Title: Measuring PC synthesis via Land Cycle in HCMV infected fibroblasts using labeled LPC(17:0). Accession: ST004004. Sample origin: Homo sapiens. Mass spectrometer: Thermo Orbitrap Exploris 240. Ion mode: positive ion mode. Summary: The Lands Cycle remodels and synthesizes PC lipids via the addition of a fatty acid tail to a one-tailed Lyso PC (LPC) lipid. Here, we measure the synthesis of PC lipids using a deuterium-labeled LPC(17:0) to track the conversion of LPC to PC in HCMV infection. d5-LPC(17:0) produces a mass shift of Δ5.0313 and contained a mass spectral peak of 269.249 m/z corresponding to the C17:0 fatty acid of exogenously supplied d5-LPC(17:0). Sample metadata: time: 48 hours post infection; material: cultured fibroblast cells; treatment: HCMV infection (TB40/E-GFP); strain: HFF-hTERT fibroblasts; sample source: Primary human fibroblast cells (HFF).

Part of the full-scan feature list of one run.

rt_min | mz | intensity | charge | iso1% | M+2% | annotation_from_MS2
7.45 | 532.435 | 1.0e5 | 1 | 35 | - |
7.47 | 762.624 | 3.8e6 | 1 | 53 | 15 |
7.47 | 666.463 | 1.2e5 | - | - | - |
7.48 | 680.480 | 1.5e6 | 1 | 42 | 12 |
7.48 | 721.645 | 8.9e5 | - | - | - |
7.48 | 685.436 | 8.2e5 | 1 | 53 | 12 |
7.49 | 663.454 | 6.4e6 | 1 | 47 | 11 |
7.49 | 764.574 | 4.7e6 | 1 | 51 | 15 |
7.49 | 607.391 | 7.1e4 | - | - | - |
7.50 | 750.559 | 1.3e6 | 1 | 54 | 14 |
7.50 | 722.527 | 5.1e5 | 1 | 45 | 14 |
7.50 | 736.543 | 2.4e5 | 1 | 59 | 14 |
7.50 | 707.491 | 1.7e5 | 1 | 40 | - |
7.50 | 760.585 | 1.1e5 | - | - | - |
7.50 | 762.563 | 9.4e4 | 1 | 50 | - |
7.50 | 497.382 | 8.9e4 | - | - | - |
7.52 | 517.447 | 7.9e4 | 1 | 41 | - |
7.54 | 660.593 | 1.6e5 | 1 | 59 | - | C42H78NO4+
7.56 | 565.567 | 9.8e5 | 1 | 39 | 9 |
7.56 | 652.671 | 7.6e4 | 1 | 50 | - |
7.57 | 666.687 | 2.4e5 | 1 | 46 | 15 |
7.64 | 738.624 | 1.6e5 | 1 | 59 | 15 |
7.73 | 764.640 | 7.1e6 | 1 | 50 | 14 |
7.73 | 624.640 | 1.4e5 | - | - | - |
7.74 | 537.535 | 2.2e6 | 1 | 40 | 9 |
7.74 | 638.656 | 5.0e5 | 1 | 51 | 10 |
7.74 | 625.644 | 1.1e5 | - | - | - |
7.74 | 282.279 | 6.5e4 | - | - | - |
7.76 | 559.517 | 1.0e5 | 1 | 40 | - |
7.76 | 613.182 | 8.5e4 | - | - | - |
7.77 | 699.256 | 1.3e5 | - | - | - |
7.77 | 299.062 | 8.0e4 | - | - | - |
7.78 | 614.535 | 6.6e6 | 1 | 42 | 9 |
7.78 | 698.629 | 4.5e6 | 1 | 45 | 11 |
7.78 | 619.491 | 2.2e6 | 1 | 39 | 9 |
7.78 | 684.614 | 7.5e5 | 1 | 51 | - |
7.78 | 641.546 | 1.2e5 | - | - | - |
7.78 | 687.478 | 1.0e5 | 1 | 45 | - |
7.78 | 696.613 | 6.4e4 | - | - | - |
7.79 | 453.394 | 8.4e5 | 1 | 37 | 6 | C28H53O4+
7.79 | 635.465 | 1.6e5 | 1 | 36 | - |
7.79 | 597.508 | 1.3e5 | 1 | 33 | - |
7.79 | 641.512 | 6.4e4 | 1 | 56 | - |
7.81 | 636.592 | 1.4e5 | 1 | 41 | - | C40H78NO4+
7.81 | 686.620 | 1.0e5 | - | - | - |
7.82 | 1194.817 | 2.1e5 | 1 | 71 | 33 |
7.82 | 586.453 | 7.0e4 | - | - | - |
7.88 | 669.586 | 9.0e4 | - | - | - |
7.88 | 568.566 | 6.4e4 | - | - | - |
7.89 | 676.437 | 9.0e4 | - | - | - |
7.90 | 586.504 | 2.1e7 | 1 | 37 | 8 | C34H64O6 [M+NH4]+
7.90 | 670.598 | 1.5e7 | 1 | 45 | 10 |
7.90 | 591.459 | 7.3e6 | 1 | 36 | 7 |
7.90 | 425.363 | 6.4e6 | 1 | 27 | 4 | C26H49O4+
7.90 | 397.331 | 6.2e6 | 1 | 26 | 4 | C24H45O4+
7.90 | 656.582 | 2.5e6 | 1 | 48 | 8 |
7.90 | 628.551 | 1.8e6 | 1 | 44 | 8 |
7.90 | 369.300 | 1.4e6 | 1 | 23 | 3 | C22H41O4+
7.90 | 607.434 | 5.1e5 | 1 | 35 | - |
7.90 | 569.477 | 3.8e5 | 1 | 47 | 10 |
7.90 | 613.515 | 3.4e5 | - | - | - |
7.90 | 659.447 | 3.2e5 | 1 | 40 | - |
7.90 | 1159.928 | 2.4e5 | 1 | 77 | 34 |
7.90 | 700.253 | 1.0e5 | - | - | - |
7.90 | 642.531 | 1.0e5 | - | - | - |
7.90 | 674.505 | 9.4e4 | - | - | - |
7.90 | 649.418 | 9.3e4 | - | - | - |
7.90 | 653.430 | 8.3e4 | - | - | - |
7.90 | 762.219 | 7.0e4 | - | - | - |
7.91 | 668.583 | 2.0e5 | - | - | - |
7.91 | 601.523 | 1.2e5 | - | - | - |
7.91 | 341.269 | 8.8e4 | - | - | - |
7.91 | 721.417 | 8.4e4 | - | - | - |
7.91 | 551.503 | 7.6e4 | - | - | - |
7.93 | 594.468 | 9.1e4 | - | - | - |
7.93 | 981.737 | 7.2e4 | 1 | 62 | - |
7.97 | 380.353 | 6.6e4 | - | - | - |
7.98 | 763.729 | 1.6e5 | 1 | 55 | - |
7.99 | 662.608 | 6.3e5 | 1 | 42 | 12 | C42H80NO4+
7.99 | 684.590 | 1.4e5 | 1 | 46 | 19 |
8.07 | 639.496 | 1.1e5 | 1 | 51 | - |
8.07 | 617.513 | 9.4e4 | 1 | 41 | - |
8.07 | 718.635 | 7.2e4 | - | - | - |
8.07 | 719.638 | 6.8e4 | - | - | - |
8.08 | 634.541 | 1.5e5 | 1 | 49 | - |
8.10 | 766.656 | 2.7e5 | 1 | 47 | 14 |
8.18 | 804.635 | 7.5e4 | 1 | 69 | - |
8.21 | 663.454 | 2.0e7 | 1 | 46 | 11 |
8.21 | 764.574 | 1.4e7 | 1 | 53 | 15 |
8.21 | 680.480 | 4.0e6 | 1 | 44 | 10 |
8.21 | 750.559 | 3.5e6 | 1 | 60 | 14 |
8.21 | 685.435 | 2.3e6 | 1 | 50 | 11 |
8.21 | 722.527 | 1.6e6 | 1 | 46 | 12 |
8.21 | 707.491 | 5.0e5 | 1 | 39 | 14 |
8.21 | 1342.927 | 2.7e5 | 1 | 83 | 39 |
8.21 | 607.391 | 1.9e5 | 1 | 54 | - |
8.21 | 701.410 | 1.8e5 | 1 | 32 | - |
8.21 | 753.424 | 1.4e5 | 1 | 43 | - |
8.22 | 736.543 | 5.9e5 | 1 | 50 | 19 |
8.22 | 660.593 | 5.0e5 | 1 | 42 | - | C42H78NO4+
8.22 | 762.558 | 1.8e5 | 1 | 61 | - |
8.22 | 761.713 | 1.6e5 | 1 | 64 | 18 |
8.22 | 587.548 | 1.4e5 | 1 | 52 | - |
8.22 | 694.496 | 1.4e5 | 1 | 47 | - |
8.22 | 682.574 | 1.3e5 | 1 | 50 | - |
8.22 | 778.590 | 6.5e4 | - | - | - |
8.22 | 516.332 | 6.4e4 | - | - | - |
8.23 | 565.567 | 3.9e6 | 1 | 38 | 8 | C36H73N2O2+
8.23 | 666.687 | 1.1e6 | 1 | 53 | 12 |
8.23 | 593.598 | 5.0e5 | 1 | 32 | 11 |
8.23 | 652.671 | 3.2e5 | 1 | 47 | - |
8.23 | 694.719 | 1.6e5 | - | - | - |
8.23 | 624.640 | 9.6e4 | 1 | 32 | - |
8.23 | 643.528 | 9.3e4 | - | - | - |
8.23 | 603.535 | 9.1e4 | - | - | - |
8.23 | 610.410 | 6.7e4 | - | - | - |
8.24 | 638.572 | 8.8e4 | 1 | 43 | - |
8.25 | 688.200 | 8.4e4 | - | - | - |
8.25 | 765.641 | 8.3e4 | - | - | - |
8.27 | 615.496 | 8.7e4 | 1 | 46 | - |
8.27 | 610.541 | 8.1e4 | - | - | - |
8.27 | 626.234 | 8.0e4 | - | - | - |
8.38 | 636.557 | 1.7e5 | 1 | 41 | - |
8.40 | 698.629 | 1.2e7 | 1 | 44 | 11 |
8.40 | 425.363 | 3.4e6 | 1 | 28 | 4 | C26H49O4+
8.40 | 684.614 | 2.2e6 | 1 | 48 | 12 |
8.40 | 397.331 | 2.1e6 | 1 | 24 | 3 | C24H45O4+
8.40 | 656.582 | 1.4e6 | 1 | 43 | 9 |
8.40 | 629.554 | 2.0e5 | - | - | - |
8.40 | 641.512 | 1.6e5 | 1 | 56 | - |
8.40 | 1215.992 | 1.4e5 | 1 | 57 | 34 |
8.41 | 614.535 | 1.6e7 | 1 | 40 | 9 | C36H68O6 [M+NH4]+
8.41 | 619.491 | 4.8e6 | 1 | 37 | 9 |
8.41 | 635.465 | 3.2e5 | 1 | 60 | 15 |
8.41 | 641.546 | 2.8e5 | - | - | - |
8.41 | 636.592 | 2.7e5 | 1 | 50 | 15 | C40H78NO4+
8.41 | 687.478 | 2.7e5 | 1 | 47 | - |
8.41 | 597.509 | 2.2e5 | 1 | 60 | - |
8.41 | 601.521 | 1.5e5 | 1 | 37 | - |
8.41 | 696.614 | 1.2e5 | 1 | 52 | - |
8.41 | 720.650 | 1.2e5 | 1 | 66 | - |
8.41 | 737.713 | 1.1e5 | - | - | - |
8.41 | 677.450 | 1.0e5 | - | - | - |
8.41 | 704.469 | 8.1e4 | - | - | - |
8.41 | 405.210 | 7.6e4 | - | - | - |
8.42 | 453.394 | 2.6e6 | 1 | 27 | 6 |
8.45 | 642.567 | 5.3e6 | 1 | 40 | 10 |
8.45 | 726.661 | 3.4e6 | 1 | 47 | 12 |
8.45 | 712.645 | 6.0e5 | 1 | 51 | 10 |
8.45 | 764.639 | 1.4e5 | - | - | - |
8.45 | 669.578 | 1.2e5 | - | - | - |
8.45 | 663.494 | 8.9e4 | - | - | - |
8.45 | 715.510 | 7.8e4 | - | - | - |
8.46 | 647.522 | 1.3e6 | 1 | 44 | 11 |
8.46 | 481.425 | 4.5e5 | 1 | 40 | - | C30H57O4+
8.46 | 806.650 | 1.3e5 | 1 | 61 | - |
8.46 | 788.640 | 7.8e4 | - | - | - |
8.48 | 591.495 | 1.1e5 | 1 | 37 | - |
8.49 | 551.503 | 1.4e5 | 1 | 39 | - |
8.50 | 844.666 | 7.0e4 | - | - | - |
8.51 | 749.713 | 1.0e5 | 1 | 60 | - |
8.52 | 662.608 | 1.3e6 | 1 | 47 | 11 | C42H80NO4+
8.52 | 763.729 | 4.3e5 | 1 | 61 | 17 |
8.52 | 684.590 | 3.0e5 | 1 | 44 | 9 |
8.52 | 614.571 | 6.4e4 | - | - | - |
8.53 | 759.223 | 4.2e5 | - | - | - |
8.53 | 380.352 | 9.5e4 | - | - | - |
8.54 | 619.525 | 7.6e4 | 1 | 56 | - |
8.56 | 579.535 | 1.1e5 | 1 | 41 | - |
8.61 | 577.519 | 1.1e5 | 1 | 42 | - |
8.61 | 617.512 | 9.4e4 | 1 | 36 | - |
8.61 | 612.556 | 7.0e4 | - | - | - |
8.61 | 696.650 | 6.8e4 | 1 | 49 | - |
8.67 | 782.651 | 7.0e4 | 1 | 45 | - |
8.70 | 694.718 | 1.6e5 | 1 | 61 | - |
8.71 | 593.598 | 6.5e5 | 1 | 42 | 10 | C38H77N2O2+
8.71 | 603.535 | 1.1e5 | 1 | 37 | - |
8.71 | 722.667 | 8.4e4 | 1 | 60 | - |
8.72 | 643.528 | 1.3e5 | 1 | 36 | - |
8.72 | 638.572 | 1.2e5 | 1 | 47 | - | DG 36:2, C39H72O5 [M+NH4]+
8.77 | 808.667 | 1.2e5 | 1 | 63 | 20 |
8.77 | 790.655 | 7.7e4 | - | - | - |
8.78 | 548.504 | 7.3e4 | 1 | 34 | - |
8.85 | 631.614 | 7.6e4 | 1 | 38 | - |
8.88 | 664.624 | 7.2e4 | 1 | 50 | - |
8.90 | 453.394 | 9.5e5 | 1 | 29 | 6 | C28H53O4+
8.90 | 663.495 | 2.0e5 | 1 | 45 | - |
8.91 | 642.567 | 8.9e6 | 1 | 41 | 10 | C38H76NO6+
8.91 | 726.661 | 5.5e6 | 1 | 47 | 12 |
8.91 | 647.522 | 2.5e6 | 1 | 42 | 9 |
8.91 | 712.645 | 1.1e6 | 1 | 41 | 17 |
8.91 | 684.614 | 7.9e5 | 1 | 44 | 10 |
8.91 | 481.425 | 6.7e5 | 1 | 34 | 6 |
8.91 | 832.241 | 2.5e5 | 1 | 77 | 76 |
8.91 | 669.577 | 1.7e5 | - | - | - |
8.91 | 625.540 | 1.2e5 | 1 | 48 | - |
8.92 | 715.510 | 1.4e5 | 1 | 44 | - |
8.95 | 614.570 | 1.6e5 | 1 | 31 | - |
8.95 | 509.456 | 6.9e4 | - | - | - |
8.96 | 579.535 | 2.4e5 | 1 | 42 | 11 |
